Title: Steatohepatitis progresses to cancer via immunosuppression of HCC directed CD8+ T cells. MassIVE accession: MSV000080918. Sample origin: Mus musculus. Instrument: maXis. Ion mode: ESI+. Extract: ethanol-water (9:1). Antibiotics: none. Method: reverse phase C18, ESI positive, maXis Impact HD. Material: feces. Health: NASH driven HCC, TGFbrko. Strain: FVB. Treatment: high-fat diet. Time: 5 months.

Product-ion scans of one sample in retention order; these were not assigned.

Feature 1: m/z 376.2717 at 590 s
[(83.0858, 11) (91.0582, 6) (109.0997, 5) (131.0047, 8) (149.0113, 14) (163.1538, 5) (167.0229, 6) (188.1027, 5) (222.0809, 6) (244.1561, 10) (265.2173, 8) (265.2491, 21) (287.1633, 5) (321.2061, 13) (339.2201, 36) (339.2868, 7) (340.2253, 9) (357.2295, 17) (357.3038, 8) (374.1971, 6) (374.2719, 5) (376.2735, 100)]

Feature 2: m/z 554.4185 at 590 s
[(106.0671, 4) (131.0000, 5) (140.1200, 4) (199.0913, 5) (244.1463, 9) (321.2051, 12) (339.2217, 11) (340.2167, 4) (358.2283, 6) (376.2759, 100) (376.7754, 55) (377.2942, 6) (378.2769, 4) (395.2471, 4) (413.2657, 4) (419.3232, 4) (483.3727, 5) (517.3856, 4) (551.3378, 6) (551.3869, 5) (552.3948, 10) (554.4214, 21)]

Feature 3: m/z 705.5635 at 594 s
[(124.9990, 7) (165.0847, 4) (184.0726, 100) (185.0730, 6) (247.2377, 4) (339.2197, 4) (345.2378, 6) (347.2512, 7) (349.2113, 7) (349.2698, 79) (350.2257, 4) (350.2996, 64) (351.3017, 16) (379.2821, 52) (380.2852, 14) (381.2911, 4) (555.4303, 4) (702.4127, 5) (702.4655, 5) (702.5377, 4) (703.4386, 13) (703.5712, 22)]

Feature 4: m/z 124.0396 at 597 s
[(115.0940, 10) (124.0382, 100)]

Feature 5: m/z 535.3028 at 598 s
[(86.0994, 1) (119.0857, 2) (132.1017, 3) (142.0250, 2) (148.0050, 1) (161.0611, 1) (174.1302, 1) (251.0462, 1) (262.1047, 1) (295.2583, 1) (339.2321, 1) (363.1665, 1) (398.2003, 1) (502.2587, 1) (519.3418, 1) (519.3893, 1) (532.2774, 1) (532.3708, 7) (532.4629, 1) (533.2897, 3) (533.3801, 10) (535.3028, 100)]

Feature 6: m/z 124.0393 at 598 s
[(81.0330, 6) (124.0389, 100)]

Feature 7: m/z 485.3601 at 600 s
[(482.3664, 7) (483.3787, 56) (485.3589, 100)]

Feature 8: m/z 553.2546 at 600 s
[(113.0435, 3) (126.0232, 3) (129.0670, 3) (133.1000, 3) (191.1393, 2) (244.1378, 2) (259.1299, 3) (332.1970, 2) (378.2387, 3) (398.1680, 3) (419.1917, 5) (420.1850, 4) (446.3678, 3) (485.3700, 3) (528.9852, 3) (539.4453, 3) (550.0673, 2) (550.3733, 5) (551.3275, 5) (551.3776, 7) (551.4312, 3) (553.2563, 100)]

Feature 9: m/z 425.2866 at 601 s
[(83.0886, 1) (97.1039, 1) (109.0996, 1) (139.0746, 1) (143.0870, 1) (147.1131, 1) (149.0992, 1) (149.1338, 1) (163.1113, 1) (165.0891, 11) (166.0878, 1) (175.1047, 1) (187.1074, 1) (191.1044, 1) (191.1801, 1) (204.1120, 1) (205.1212, 1) (247.1681, 1) (301.2239, 1) (322.2708, 1) (423.2773, 1) (425.2864, 100)]

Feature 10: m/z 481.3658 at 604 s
[(81.0729, 2) (83.0883, 3) (111.0775, 3) (134.1008, 2) (135.1153, 3) (193.2022, 3) (204.1323, 2) (235.1230, 2) (238.1670, 3) (240.1434, 2) (241.1915, 5) (262.1234, 3) (313.2664, 5) (409.2561, 3) (410.2572, 3) (435.3328, 3) (461.3949, 3) (462.4102, 5) (469.3479, 3) (479.2742, 26) (479.3508, 17) (481.3655, 100)]

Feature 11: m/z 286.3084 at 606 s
[(195.1353, 8) (200.1987, 11) (205.0418, 6) (207.0093, 8) (243.0781, 6) (261.1051, 6) (264.0486, 9) (269.2244, 6) (269.2644, 7) (284.2942, 24) (284.3301, 7) (286.3075, 100)]

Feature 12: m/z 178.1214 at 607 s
[(84.0620, 12) (85.1043, 16) (91.0559, 17) (118.9776, 19) (120.1030, 7) (137.9347, 11) (149.0070, 10) (178.1207, 100)]

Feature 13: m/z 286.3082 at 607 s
[(80.9493, 6) (84.9534, 9) (101.0743, 9) (167.0903, 9) (213.1190, 14) (216.1010, 10) (231.8360, 14) (244.0979, 15) (263.1446, 10) (284.2245, 8) (284.2914, 30) (286.3066, 100)]

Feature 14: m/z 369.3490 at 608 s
[(76.0413, 14) (81.0710, 11) (86.0968, 12) (95.0839, 13) (107.0852, 10) (123.1168, 13) (145.0999, 15) (161.1320, 15) (187.1447, 12) (189.1668, 21) (206.0183, 12) (215.1819, 16) (218.1983, 19) (237.1572, 14) (243.1589, 13) (244.2102, 12) (245.2195, 12) (273.2581, 19) (313.2874, 12) (327.2858, 12) (346.2914, 14) (369.3535, 100)]

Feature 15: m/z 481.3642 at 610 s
[(133.0980, 6) (161.1339, 5) (189.1650, 4) (264.2223, 4) (278.1835, 5) (281.2467, 5) (284.0941, 3) (303.1266, 4) (313.2728, 7) (331.2492, 4) (335.2812, 5) (421.3278, 4) (425.3130, 4) (429.2908, 3) (443.3734, 4) (445.3770, 4) (461.3952, 6) (465.3660, 5) (478.7882, 5) (479.2834, 10) (479.3495, 17) (481.3611, 100)]

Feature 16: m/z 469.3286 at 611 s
[(144.0519, 3) (159.0923, 4) (163.1461, 3) (165.1655, 4) (187.0360, 70) (188.0424, 9) (189.7807, 3) (191.0503, 3) (197.0838, 9) (207.1005, 3) (236.0073, 3) (237.1115, 4) (268.1956, 3) (300.1651, 3) (341.3029, 5) (378.3137, 4) (430.3120, 3) (466.2958, 3) (466.3256, 3) (466.3647, 3) (467.3111, 4) (469.3277, 100)]

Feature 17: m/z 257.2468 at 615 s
[(85.0642, 9) (85.1023, 7) (97.0682, 5) (99.0825, 7) (103.0740, 23) (105.0660, 13) (111.0785, 9) (117.0882, 11) (139.1212, 13) (159.1343, 9) (173.1517, 10) (187.1505, 9) (189.0947, 6) (195.1737, 9) (215.1186, 9) (231.9759, 9) (257.2439, 100)]

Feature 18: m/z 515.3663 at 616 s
[(157.1025, 4) (191.1031, 14) (217.0846, 4) (235.0887, 4) (235.1289, 3) (245.1497, 3) (247.1321, 5) (257.2433, 3) (262.1518, 6) (290.1878, 9) (305.2458, 4) (351.2086, 3) (365.3250, 3) (462.2653, 4) (480.2691, 3) (495.3354, 8) (497.3629, 4) (499.3662, 3) (499.4085, 3) (512.3401, 7) (513.3527, 97) (515.3682, 100)]

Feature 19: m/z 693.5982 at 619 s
[(95.0857, 3) (303.1357, 2) (347.2462, 2) (351.2861, 100) (352.2903, 31) (353.2884, 3) (363.2877, 3) (364.2857, 3) (365.3015, 79) (366.3039, 21) (367.3122, 4) (375.2819, 2) (581.2256, 3) (581.2568, 2) (637.3045, 8) (659.2825, 4) (690.4603, 5) (690.5104, 3) (690.5436, 3) (691.3677, 4) (691.4113, 4) (691.4843, 9)]

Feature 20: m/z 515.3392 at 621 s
[(95.0867, 3) (163.0709, 3) (173.1310, 3) (191.1027, 3) (217.0828, 4) (219.1767, 6) (234.0827, 5) (235.0907, 3) (262.1496, 4) (267.1413, 3) (290.1886, 4) (299.2505, 4) (331.2180, 3) (441.2171, 3) (495.3490, 4) (497.3138, 4) (498.3547, 3) (505.0995, 3) (512.3415, 7) (512.4860, 3) (513.3553, 100) (515.3359, 80)]

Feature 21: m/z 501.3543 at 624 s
[(121.1031, 11) (140.0700, 26) (145.1001, 11) (175.0737, 15) (187.0870, 10) (196.1425, 16) (219.0621, 19) (251.1603, 12) (319.2573, 12) (428.4892, 12) (457.3627, 19) (464.2899, 16) (468.3575, 29) (481.3321, 29) (482.3339, 14) (483.3501, 24) (484.3350, 16) (498.3026, 11) (499.3021, 27) (499.3452, 81) (499.3769, 68) (501.3517, 100)]

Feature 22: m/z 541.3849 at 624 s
[(89.0603, 4) (135.0472, 3) (141.0941, 4) (142.0278, 3) (161.1001, 3) (170.1221, 3) (225.0485, 4) (227.0367, 3) (247.1257, 3) (265.2488, 5) (283.2546, 3) (299.0553, 3) (301.0765, 3) (318.2206, 3) (372.1175, 4) (509.2458, 3) (524.3952, 4) (538.3022, 7) (538.3721, 7) (539.3043, 5) (539.3677, 45) (541.3867, 100)]

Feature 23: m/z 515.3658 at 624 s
[(123.0407, 2) (125.1318, 2) (145.1054, 2) (189.1261, 3) (206.0917, 3) (213.1628, 2) (234.0865, 3) (234.1189, 2) (247.1262, 4) (262.1593, 2) (290.1900, 3) (291.1850, 2) (292.1981, 4) (318.2112, 5) (469.3289, 2) (495.3456, 6) (499.3678, 3) (512.3546, 4) (513.3539, 100) (515.3621, 79)]

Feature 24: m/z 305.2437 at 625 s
[(81.0703, 8) (95.0858, 7) (97.1031, 11) (101.0614, 6) (122.0586, 4) (135.1241, 9) (145.0668, 5) (157.0809, 8) (189.1264, 8) (202.1286, 8) (219.0530, 10) (220.8886, 5) (241.1950, 8) (247.2444, 6) (261.2047, 8) (272.8884, 10) (273.1383, 6) (289.2554, 7) (303.2395, 4) (305.2418, 100)]

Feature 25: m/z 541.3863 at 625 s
[(125.0972, 3) (136.0094, 3) (189.1201, 3) (223.0634, 5) (225.0611, 3) (260.1326, 3) (287.0073, 5) (299.0699, 5) (300.0563, 3) (318.2163, 6) (332.2597, 3) (355.0654, 3) (357.0653, 8) (371.0884, 3) (372.0998, 9) (373.0937, 5) (521.3646, 3) (523.3782, 5) (538.2871, 6) (538.3265, 3) (539.3698, 33) (541.3859, 100)]

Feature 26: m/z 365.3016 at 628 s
[(84.0448, 2) (123.0430, 2) (137.1339, 1) (144.0748, 2) (199.1382, 1) (210.2006, 1) (239.0482, 1) (243.1057, 1) (253.2401, 1) (259.1231, 1) (287.2863, 2) (307.1654, 1) (329.2884, 1) (339.2219, 5) (340.2192, 2) (341.2261, 1) (347.1530, 2) (352.7817, 2) (358.2270, 1) (363.2326, 2) (363.2838, 31) (365.3021, 100)]

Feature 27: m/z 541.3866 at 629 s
[(123.1143, 3) (195.1316, 2) (205.1160, 3) (247.1534, 2) (268.0035, 3) (286.0135, 2) (303.0135, 3) (350.1167, 3) (357.0724, 6) (372.1085, 3) (373.0938, 6) (488.3351, 3) (491.3389, 2) (523.4448, 3) (527.4034, 6) (538.2941, 2) (538.4146, 4) (539.2548, 3) (539.3239, 7) (539.3719, 22) (539.4699, 3) (541.3853, 100)]

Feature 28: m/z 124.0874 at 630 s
[(123.0564, 3) (123.0913, 12) (124.0403, 81) (124.0874, 100)]

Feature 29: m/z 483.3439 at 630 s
[(80.9492, 1) (81.0710, 1) (149.0939, 1) (203.0623, 1) (205.0963, 1) (217.0780, 1) (219.1468, 1) (229.0511, 1) (251.2038, 1) (254.2160, 1) (261.9499, 1) (279.2312, 1) (290.1867, 1) (305.1454, 1) (307.3716, 1) (325.2449, 1) (335.8723, 1) (448.9124, 1) (480.3507, 2) (481.2866, 4) (481.3654, 26) (483.3436, 100)]

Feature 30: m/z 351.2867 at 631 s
[(83.0871, 3) (97.0628, 4) (111.1201, 5) (113.9951, 4) (116.0723, 3) (157.9856, 3) (161.1386, 4) (203.1257, 5) (219.1655, 3) (221.1902, 3) (265.1384, 2) (281.2523, 4) (308.2622, 3) (310.3176, 4) (310.9423, 3) (331.2950, 3) (335.2194, 5) (348.1617, 3) (349.1382, 4) (349.2711, 90) (349.3427, 4) (351.2841, 100)]

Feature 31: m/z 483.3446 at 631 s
[(123.0625, 1) (151.0606, 1) (154.1200, 1) (180.1451, 1) (189.1678, 1) (191.1072, 3) (217.0836, 2) (217.1339, 1) (262.1450, 1) (290.2329, 1) (313.6924, 1) (346.2384, 1) (388.0326, 1) (413.2257, 1) (459.8001, 1) (463.3912, 1) (467.3376, 1) (480.3062, 3) (480.3473, 1) (481.2621, 1) (481.3669, 34) (483.3434, 100)]

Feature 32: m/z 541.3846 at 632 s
[(147.1181, 3) (157.1231, 3) (177.0964, 3) (189.1284, 7) (211.1616, 4) (219.1722, 5) (234.0900, 3) (244.1402, 5) (247.1305, 5) (262.1509, 5) (275.1974, 3) (290.1794, 5) (301.2085, 3) (318.2175, 4) (397.3143, 3) (521.4305, 4) (525.2794, 4) (538.3887, 6) (539.3707, 62) (539.4245, 5) (539.5305, 3) (541.3842, 100)]

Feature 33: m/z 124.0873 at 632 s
[(83.0622, 3) (124.0880, 100)]

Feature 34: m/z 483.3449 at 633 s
[(111.0821, 2) (124.0437, 2) (125.0974, 2) (175.0430, 2) (191.1017, 2) (204.1032, 2) (225.2341, 2) (263.1651, 2) (318.2273, 2) (326.9567, 2) (381.3043, 2) (404.2008, 2) (425.2627, 3) (443.2775, 2) (445.3309, 2) (446.8870, 3) (462.3494, 3) (463.3672, 2) (480.3408, 4) (481.2960, 6) (481.3661, 37) (483.3454, 100)]

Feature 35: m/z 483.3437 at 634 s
[(111.0795, 2) (153.0932, 2) (171.1165, 2) (189.1707, 3) (215.1515, 2) (216.1337, 2) (216.1786, 2) (267.0719, 2) (306.2456, 3) (339.2846, 2) (341.2299, 3) (359.2430, 2) (420.3752, 2) (420.4058, 2) (447.3824, 3) (478.3748, 2) (480.3583, 7) (480.4457, 2) (481.2911, 8) (481.3635, 36) (481.5432, 2) (483.3447, 100)]

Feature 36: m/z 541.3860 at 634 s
[(113.0232, 2) (143.1249, 2) (165.0907, 3) (167.0581, 2) (175.1069, 3) (191.1055, 4) (260.1384, 3) (262.1481, 2) (263.1577, 3) (290.1886, 4) (317.2126, 2) (318.2267, 3) (320.2400, 4) (331.2741, 2) (345.2390, 3) (520.4199, 2) (523.3817, 4) (538.3463, 2) (538.4299, 3) (539.3685, 48) (539.4880, 3) (541.3873, 100)]

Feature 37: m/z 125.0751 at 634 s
[(78.0346, 43) (84.0445, 86) (102.9479, 100)]

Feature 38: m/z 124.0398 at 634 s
[(116.9773, 8) (124.0399, 100)]

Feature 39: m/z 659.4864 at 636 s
[(98.0676, 3) (144.0552, 2) (166.0504, 3) (223.9979, 3) (241.1800, 3) (277.2166, 3) (297.1314, 3) (327.0716, 3) (481.3767, 3) (495.2641, 3) (621.4400, 4) (623.5021, 3) (639.4456, 7) (640.4682, 3) (641.4732, 16) (642.4706, 2) (643.4704, 3) (644.4513, 2) (656.4609, 15) (657.3776, 4) (657.4678, 85) (659.4833, 100)]

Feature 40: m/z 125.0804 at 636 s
[(83.0626, 25) (84.9599, 18) (116.9651, 17) (125.0785, 100)]

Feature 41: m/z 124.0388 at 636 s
[(100.9556, 4) (124.0390, 100)]

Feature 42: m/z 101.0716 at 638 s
[(89.0015, 11) (93.9451, 7) (101.0711, 100)]

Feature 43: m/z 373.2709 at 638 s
[(108.0929, 4) (109.0993, 5) (136.1198, 6) (151.1432, 5) (153.1193, 6) (166.0656, 7) (182.1109, 5) (186.1366, 7) (199.1459, 5) (209.1349, 5) (211.1539, 7) (215.1577, 6) (243.0960, 7) (246.1919, 9) (278.2096, 6) (283.2758, 6) (330.0439, 6) (354.3803, 7) (355.2565, 5) (371.1866, 12) (371.2631, 8) (373.2710, 100)]

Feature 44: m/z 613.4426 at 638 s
[(99.0805, 4) (109.1032, 3) (120.0803, 5) (203.0419, 4) (203.0660, 5) (219.1459, 3) (261.2241, 4) (274.1113, 4) (337.2412, 4) (415.2444, 5) (513.3322, 3) (529.3484, 3) (595.4098, 3) (597.4347, 6) (598.4614, 9) (605.6452, 3) (610.3566, 4) (610.4204, 8) (610.4482, 6) (611.3595, 6) (611.4288, 46) (613.4398, 100)]

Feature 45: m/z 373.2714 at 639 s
[(96.0872, 7) (116.9887, 5) (151.1476, 5) (162.1265, 7) (190.0146, 7) (215.1809, 10) (245.1496, 6) (247.2000, 6) (251.1402, 6) (260.1797, 6) (278.2160, 5) (286.8264, 11) (299.0577, 5) (327.2010, 5) (328.1691, 9) (337.2149, 7) (341.3029, 6) (355.2648, 14) (371.2159, 8) (371.2565, 12) (371.2850, 8) (373.2698, 100)]

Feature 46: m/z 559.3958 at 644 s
[(95.0903, 6) (167.1068, 7) (205.0865, 6) (219.2088, 6) (251.0806, 6) (277.2115, 9) (284.2722, 5) (305.2491, 13) (317.2522, 5) (318.2063, 9) (347.2630, 5) (391.3547, 7) (511.8695, 7) (521.4365, 6) (539.3642, 7) (539.4548, 6) (542.4570, 6) (556.4034, 23) (557.3829, 87) (557.4594, 24) (557.5198, 5) (559.3953, 100)]

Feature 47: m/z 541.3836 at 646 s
[(164.0746, 6) (194.1037, 3) (220.1401, 5) (237.1109, 3) (249.1401, 6) (262.1505, 12) (283.2891, 3) (299.2603, 3) (317.1993, 3) (318.2133, 8) (319.2196, 5) (346.2583, 4) (352.2199, 4) (361.2628, 4) (501.4318, 4) (523.3994, 4) (525.3953, 8) (538.2698, 4) (538.3867, 3) (539.2615, 4) (539.3723, 49) (541.3837, 100)]

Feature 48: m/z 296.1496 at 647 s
[(100.0737, 3) (130.1235, 3) (132.0817, 3) (157.9913, 3) (183.0908, 3) (198.0684, 5) (206.0922, 5) (214.0903, 3) (221.1095, 8) (222.1155, 4) (223.1211, 11) (224.0220, 3) (229.1232, 4) (232.0641, 4) (242.1226, 5) (243.1164, 3) (252.1261, 16) (253.1408, 3) (256.2623, 100) (257.1045, 3) (257.2621, 4) (264.1244, 26)]

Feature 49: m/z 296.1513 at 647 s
[(83.0894, 5) (133.0909, 6) (145.1213, 4) (199.0725, 4) (210.9940, 5) (216.0979, 4) (223.1260, 14) (225.0049, 4) (226.0592, 5) (228.0917, 4) (233.1103, 4) (234.1145, 6) (238.7579, 4) (241.1217, 8) (243.1219, 14) (250.1242, 6) (252.1280, 20) (256.2164, 7) (256.2627, 100) (257.2656, 10) (264.1255, 22) (296.1541, 10)]

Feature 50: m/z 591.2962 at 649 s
[(145.1004, 4) (269.2285, 3) (277.2185, 3) (385.3517, 3) (431.2158, 3) (445.2383, 3) (475.2137, 3) (490.2343, 3) (504.2511, 5) (523.3176, 3) (555.4451, 3) (563.2624, 14) (564.2717, 5) (573.4623, 3) (574.4666, 3) (588.3149, 3) (588.4283, 9) (588.5386, 3) (589.3949, 6) (589.4423, 37) (589.5201, 6) (591.2968, 100)]

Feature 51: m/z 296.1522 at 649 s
[(112.1130, 8) (169.0324, 8) (195.0913, 21) (208.1033, 10) (222.1184, 16) (223.1177, 10) (228.0957, 15) (229.1319, 11) (234.1183, 10) (235.1252, 14) (237.0992, 7) (241.1239, 18) (242.1287, 17) (243.0875, 9) (243.1183, 33) (252.1255, 43) (256.0574, 12) (256.2608, 100) (257.2663, 25) (264.1234, 43) (273.9074, 7) (287.1494, 8)]

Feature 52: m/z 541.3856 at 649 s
[(135.1167, 4) (173.1354, 4) (189.1310, 4) (191.1079, 6) (225.0695, 6) (243.9190, 5) (244.1466, 4) (260.1441, 5) (262.1504, 4) (290.1329, 4) (318.2175, 7) (371.2455, 5) (397.3781, 5) (413.3172, 4) (414.3418, 4) (505.2984, 4) (525.3883, 4) (527.4088, 5) (539.2941, 5) (539.3737, 45) (539.4361, 6) (541.3843, 100)]

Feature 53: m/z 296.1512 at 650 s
[(109.0983, 7) (195.1088, 6) (207.0869, 6) (215.1026, 7) (222.1127, 9) (223.1091, 7) (224.1088, 8) (229.1216, 8) (230.1090, 6) (232.1207, 7) (241.1238, 11) (243.0966, 8) (243.1190, 22) (250.1268, 7) (252.1186, 7) (256.2609, 100) (257.2702, 13) (260.1555, 7) (264.1281, 17) (269.0869, 7) (271.9420, 6) (287.1754, 10)]

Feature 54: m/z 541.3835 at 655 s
[(159.1216, 4) (161.0567, 4) (168.1034, 4) (208.1007, 6) (225.1684, 5) (228.8368, 4) (234.1227, 6) (235.1316, 6) (262.1492, 16) (281.1093, 4) (282.2805, 4) (305.2361, 5) (320.2527, 4) (473.2206, 4) (483.3327, 4) (503.4021, 5) (520.2661, 4) (523.3713, 4) (525.3916, 6) (538.3494, 4) (539.3666, 22) (541.3863, 100)]

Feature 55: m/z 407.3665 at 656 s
[(81.0709, 57) (123.0426, 55) (123.0776, 57) (123.1165, 79) (135.1164, 85) (149.1296, 85) (150.1374, 55) (159.1217, 94) (161.1280, 60) (163.1451, 100) (164.1487, 60) (173.1288, 87) (199.1336, 57) (201.2145, 62) (213.1666, 57) (214.1638, 51) (241.1595, 62) (257.2362, 70) (326.2982, 51) (364.4246, 55) (387.2676, 51) (405.3326, 64)]

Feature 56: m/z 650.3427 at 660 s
[(83.0929, 15) (109.1028, 18) (123.1156, 17) (138.0550, 29) (144.0598, 19) (204.0842, 34) (253.9842, 17) (264.2661, 30) (278.9965, 26) (279.2264, 20) (309.2247, 14) (314.9993, 14) (366.1408, 41) (374.2608, 14) (615.4660, 16) (629.4888, 16) (647.3187, 19) (647.3620, 29) (647.4759, 70) (648.4330, 38) (648.4897, 32) (650.3456, 100)]

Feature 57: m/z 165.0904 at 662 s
[(120.0801, 3) (121.0751, 8) (123.0791, 5) (124.0840, 11) (125.0722, 7) (125.9835, 7) (131.0509, 7) (143.9941, 8) (149.0573, 5) (165.0911, 100)]

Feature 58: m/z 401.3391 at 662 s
[(87.1049, 6) (125.0915, 6) (149.0993, 10) (150.0889, 7) (161.0923, 12) (175.1060, 8) (177.1285, 6) (181.1606, 7) (200.2436, 6) (203.1738, 9) (236.0339, 7) (239.1707, 6) (269.0926, 6) (271.1408, 14) (303.2753, 7) (353.2263, 10) (357.3350, 6) (376.2726, 6) (383.3248, 17) (399.2745, 12) (399.3175, 8) (401.3413, 100)]

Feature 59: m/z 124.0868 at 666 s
[(116.9706, 3) (124.0868, 100)]

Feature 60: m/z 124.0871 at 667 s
[(116.9718, 3) (124.0861, 100)]

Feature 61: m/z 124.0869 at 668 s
[(82.0671, 3) (124.0870, 100)]

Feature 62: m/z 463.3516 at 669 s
[(79.0576, 3) (144.0895, 3) (147.0358, 4) (173.1362, 3) (181.1327, 3) (186.0495, 3) (245.1507, 4) (277.2166, 3) (297.0798, 3) (301.7853, 5) (303.8568, 4) (318.0695, 4) (385.3041, 3) (396.8303, 3) (400.2340, 3) (401.3351, 4) (431.8599, 4) (443.3743, 4) (445.3713, 6) (461.3082, 7) (461.3530, 8) (463.3483, 100)]

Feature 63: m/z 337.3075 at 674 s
[(83.0883, 3) (113.1309, 3) (121.0734, 5) (121.0994, 3) (133.0774, 3) (135.0997, 5) (181.0819, 3) (186.8804, 4) (192.9991, 4) (239.1261, 3) (259.1315, 4) (277.2197, 3) (292.8307, 4) (294.9052, 3) (298.3050, 23) (299.3149, 9) (317.2526, 8) (317.2939, 28) (318.3007, 14) (322.3213, 3) (335.3033, 34) (337.3082, 100)]
